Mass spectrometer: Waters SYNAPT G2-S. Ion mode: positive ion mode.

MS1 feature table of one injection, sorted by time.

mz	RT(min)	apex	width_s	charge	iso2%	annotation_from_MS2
139.9867	11.08	1.9e3	25	-	-
757.3917	11.16	6.1e5	9	1	-
773.3655	11.16	3.6e5	9	1	-
753.4387	11.16	1.0e4	13	-	-
785.4736	11.19	1.8e3	11	-	-
927.7044	11.19	1.3e3	32	-	-
601.4166	11.23	4.3e3	13	-	-
313.2713	11.23	3.5e3	9	-	-
110.0703	11.23	1.4e3	81	-	-
613.4770	11.27	1.8e4	9	1	-
797.5097	11.27	1.7e4	9	1	14
813.4843	11.27	1.0e4	9	1	14
595.4658	11.27	2.3e3	11	1	-
335.2553	11.27	2.3e3	11	-	-
783.4558	11.30	2.2e3	9	-	-
550.6236	11.34	1.3e4	8	-	-
520.3502	11.34	3.2e3	14	-	-
583.4101	11.34	2.4e3	16	-	-
153.1123	11.34	2.3e3	65	-	-
151.0966	11.34	1.7e3	165	-	-
602.4211	11.34	1.5e3	29	-	-
840.6326	11.37	2.3e3	10	1	-
583.4307	11.37	1.6e3	21	-	-
163.0964	11.37	1.4e3	134	-	-
780.5470	11.43	2.5e3	19	1	17
600.4104	11.50	5.2e3	9	-	-
696.5336	11.50	4.6e3	9	1	-
599.4045	11.50	3.6e3	9	-	-
601.4175	11.50	3.5e3	6	-	-
736.5258	11.50	3.3e3	9	1	-
897.7492	11.50	2.5e3	46	-	-
325.2096	11.50	2.2e3	126	-	-
534.4836	11.50	1.7e3	9	1	-
520.3498	11.50	1.5e3	11	-	-
752.5002	11.50	1.4e3	11	-	-
904.7866	11.50	1.4e3	44	1	-
799.4373	11.54	3.2e3	15	-	-
796.6065	11.57	3.1e3	11	1	18
868.6800	11.68	2.7e3	130	-	-
903.7337	11.72	1.0e5	130	1	-	C57H100O6 [M+Na]+
877.7182	11.72	8.5e4	130	-	-
893.7346	11.72	3.6e3	111	-	-
851.7024	11.72	3.5e3	132	-	-
897.6994	11.72	2.1e3	128	-	-
969.7205	11.72	1.7e3	67	-	-
785.4726	11.72	1.4e3	16	1	-
600.4105	11.79	4.2e3	14	-	-
601.4169	11.79	3.9e3	10	1	-
752.5812	11.79	3.4e3	12	1	-
599.4053	11.79	3.1e3	10	-	-
877.7609	11.79	2.8e3	128	-	-
583.4099	11.79	2.2e3	12	-	-
931.7560	11.79	1.6e3	119	-	-
696.5347	11.85	3.8e4	12	1	11
736.5269	11.85	3.2e4	14	1	12
752.5004	11.85	1.4e4	12	1	20
534.4831	11.85	1.4e4	12	1	7
516.4731	11.85	5.2e3	12	1	-
910.7777	11.85	1.8e3	82	-	-
922.7737	11.96	2.7e3	57	-	-
708.5552	11.99	2.4e3	9	1	-
904.7799	12.03	2.2e3	84	-	-
928.7000	12.03	1.4e3	90	-	-
897.7677	12.07	1.9e3	36	-	-
607.3863	12.10	2.1e3	14	1	-
587.4582	12.14	3.3e3	12	-	-
663.4476	12.14	3.1e3	19	1	-
335.2552	12.21	2.9e3	12	-	-
664.5288	12.27	1.7e3	10	-	-
969.7229	12.27	1.4e3	63	-	-
919.7076	12.34	1.3e5	132	-	-
878.7216	12.34	5.0e4	132	-	-
867.6765	12.34	4.5e3	128	-	-
903.7772	12.34	3.9e3	109	-	-
897.7488	12.34	2.8e3	31	-	-
929.7480	12.38	5.5e3	111	1	23
919.7511	12.38	4.0e3	128	-	-
680.5391	12.45	1.7e3	11	-	-
720.5312	12.45	1.7e3	11	1	-
895.6966	12.48	2.6e4	132	-	-
905.7404	12.48	1.9e4	132	1	-
920.7542	12.48	2.7e3	118	-	-
920.7108	12.52	8.3e4	132	1	-
945.7220	12.52	7.3e3	130	-	-
955.7618	12.52	1.8e3	98	-	-
971.7349	12.52	1.6e3	79	-	-
413.2633	12.52	1.4e3	11	-	-
755.4616	12.56	1.9e3	13	-	-
895.7418	12.56	1.5e3	72	-	-
149.0811	12.69	1.4e3	69	-	-
710.5511	12.76	2.4e3	11	1	-
750.5418	12.76	2.0e3	11	1	-
548.4989	12.76	1.5e3	9	-	-
559.4319	12.90	2.5e3	13	-	-
338.3391	12.94	1.6e4	9	1	-
923.7145	12.94	2.6e3	111	-	-
933.5482	12.94	2.3e3	9	-	-
321.3122	12.94	1.8e3	6	-	-
799.5262	12.97	2.0e3	9	-	-
610.1791	13.01	1.8e3	14	1	-
585.4467	13.05	7.2e5	10	1	7	C37H61O5+
769.4800	13.05	5.3e5	10	1	12
785.4537	13.05	3.8e5	10	1	17
567.4363	13.05	9.5e4	10	1	8
335.2555	13.05	6.8e4	8	1	-
307.2243	13.05	4.4e4	14	1	-
792.5543	13.05	2.0e4	8	1	13
337.2700	13.05	9.8e3	10	1	-
333.2396	13.05	5.0e3	8	-	-
309.2390	13.05	4.5e3	12	-	-
729.4872	13.05	3.2e3	8	-	-
475.3383	13.05	3.1e3	8	-	-
261.2187	13.05	2.7e3	10	-	-
215.1774	13.05	2.6e3	8	-	-
489.3530	13.05	2.5e3	8	-	-
790.5406	13.05	1.7e3	10	-	-
613.4777	13.11	1.5e5	10	1	9
959.5623	13.11	7.8e4	10	1	16
975.5364	13.11	4.0e4	10	1	26
595.4674	13.11	1.6e4	10	1	-
871.7271	13.21	1.6e3	40	-	-
782.5638	13.32	3.4e3	21	1	12
938.7529	13.32	1.7e3	37	1	-
605.5407	13.36	1.6e3	19	-	-
927.7343	13.36	1.3e3	30	-	-
855.7782	13.39	1.9e3	30	1	-
911.7192	13.39	1.7e3	42	1	51
886.7781	13.39	1.7e3	30	1	-
898.7787	13.43	3.8e5	30	1	22	TG 54:5, C57H100O6 [M+NH4]+
872.7635	13.43	3.2e5	32	1	19
919.7080	13.43	2.6e5	25	1	26
903.7341	13.43	1.4e5	36	1	19	C57H100O6 [M+Na]+
924.7940	13.43	1.6e4	32	1	-
926.8075	13.43	1.4e4	27	1	16
846.7477	13.43	1.1e4	32	1	19
927.6980	13.43	3.3e3	23	1	27
897.7554	13.43	3.2e3	23	-	-
922.7726	13.43	3.0e3	27	1	-
950.8064	13.43	3.0e3	23	1	-
971.7348	13.43	2.6e3	34	1	22
860.7631	13.43	2.6e3	23	1	28
820.7319	13.43	2.6e3	31	1	20
852.7066	13.43	2.5e3	38	-	-
871.7343	13.43	2.2e3	38	-	-
943.7051	13.43	2.2e3	34	1	-
834.7470	13.43	2.0e3	30	1	-
948.7901	13.43	2.0e3	17	1	-
937.7289	13.43	1.9e3	36	-	-
841.6604	13.43	1.5e3	25	1	29
911.6985	13.43	1.4e3	17	1	-
948.7234	13.43	1.4e3	25	-	-
893.6928	13.47	2.1e5	27	1	24
877.7188	13.47	1.2e5	36	1	19
945.7226	13.47	1.3e4	27	1	27
867.6772	13.47	7.0e3	30	1	28
929.7488	13.47	7.0e3	34	1	-
919.7523	13.47	6.2e3	30	1	33
903.7774	13.47	4.5e3	32	1	-
953.7128	13.47	2.4e3	30	1	62
896.7614	13.47	2.0e3	21	-	-
969.7199	13.47	2.0e3	32	1	-
919.8330	13.47	1.8e3	12	1	-
881.6939	13.47	1.6e3	34	1	48
919.7853	13.47	1.6e3	19	-	-
939.7682	13.47	1.5e3	46	-	-
855.6779	13.47	1.5e3	21	1	23
907.7061	13.47	1.4e3	21	1	87
935.7045	13.47	1.4e3	32	-	-
882.8003	13.47	1.3e3	27	-	-
955.7610	13.56	1.8e3	34	-	-
851.7030	13.60	4.6e3	34	-	-
906.7444	13.63	6.2e3	36	-	-
98.9607	13.71	1.1e5	6	-	-
139.9870	13.71	5.7e4	6	-	-
124.9637	13.71	4.8e4	9	-	-
100.9561	13.71	4.5e4	6	1	15
141.9823	13.71	2.2e4	6	-	-
126.9590	13.71	1.9e4	9	-	-
165.9896	13.71	1.2e4	6	-	-
337.1648	13.71	1.1e4	6	-	-
250.8609	13.71	8.1e3	6	-	-
115.9631	13.71	7.5e3	6	-	-
99.9677	13.71	6.9e3	6	-	-
469.3394	13.71	6.0e3	6	2	-
854.7278	13.71	5.5e3	9	-	-
97.9529	13.71	3.6e3	6	-	-
470.3374	13.71	3.3e3	6	-	-
924.7156	13.71	2.2e3	11	-	-
983.6784	13.71	2.1e3	9	-	-
957.6676	13.71	2.1e3	13	-	-
601.5465	13.71	2.0e3	42	-	-
143.9580	13.71	1.9e3	8	-	-
941.6929	13.71	1.7e3	11	-	-
84.9590	13.74	1.5e4	6	-	-
229.8913	13.74	8.9e3	6	-	-
887.7182	13.74	4.2e3	6	-	-
125.9851	13.74	2.6e3	6	-	-
571.4679	13.74	1.8e3	8	-	-
96.9709	13.78	1.8e3	15	-	-
140.9604	13.78	1.8e3	8	-	-
